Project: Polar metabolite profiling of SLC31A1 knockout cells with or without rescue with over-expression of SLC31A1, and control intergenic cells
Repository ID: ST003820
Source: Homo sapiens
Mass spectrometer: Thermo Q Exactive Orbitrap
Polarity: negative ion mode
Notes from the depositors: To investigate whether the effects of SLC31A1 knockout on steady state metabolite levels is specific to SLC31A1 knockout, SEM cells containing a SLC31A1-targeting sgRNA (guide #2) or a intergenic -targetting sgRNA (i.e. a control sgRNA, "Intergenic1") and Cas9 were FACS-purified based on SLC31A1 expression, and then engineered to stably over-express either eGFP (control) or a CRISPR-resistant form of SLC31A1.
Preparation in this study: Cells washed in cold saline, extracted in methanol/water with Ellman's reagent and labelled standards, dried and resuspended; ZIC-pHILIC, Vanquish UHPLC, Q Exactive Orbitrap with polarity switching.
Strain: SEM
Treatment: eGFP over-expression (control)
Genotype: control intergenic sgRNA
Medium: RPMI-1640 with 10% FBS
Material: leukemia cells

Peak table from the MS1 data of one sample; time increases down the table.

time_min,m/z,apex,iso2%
2.18,157.052,2.0e6,-
2.18,163.063,2.0e6,-
2.18,148.052,1.9e6,-
2.18,109.041,1.8e6,-
2.18,133.052,1.6e6,-
2.18,175.062,1.6e6,-
2.18,122.036,1.5e6,-
2.18,130.041,1.5e6,-
2.18,198.078,1.4e6,-
2.18,134.036,1.3e6,-
2.18,118.041,1.3e6,-
2.18,173.083,1.3e6,-
2.18,136.052,1.3e6,-
2.18,147.068,1.2e6,-
2.18,186.078,1.2e6,-
2.18,396.961,1.1e6,-
2.18,120.057,1.1e6,-
2.18,214.073,1.0e6,-
2.18,202.073,1.0e6,-
2.18,189.078,9.9e5,-
2.18,187.063,8.2e5,-
2.18,162.067,8.2e5,-
2.18,216.089,8.1e5,-
2.18,225.090,8.0e5,-
2.18,172.063,7.8e5,-
2.18,150.067,7.8e5,-
2.18,201.078,7.6e5,-
2.18,210.078,7.5e5,-
2.18,228.089,7.3e5,-
2.18,160.063,7.1e5,-
2.18,177.078,7.1e5,-
2.18,185.083,7.1e5,-
2.18,144.057,6.8e5,-
2.18,184.063,6.6e5,-
2.18,161.047,6.6e5,-
2.18,575.996,6.5e5,-
2.18,160.052,6.4e5,-
2.18,187.007,6.3e5,-
2.18,105.046,6.2e5,-
2.18,91.030,6.2e5,-
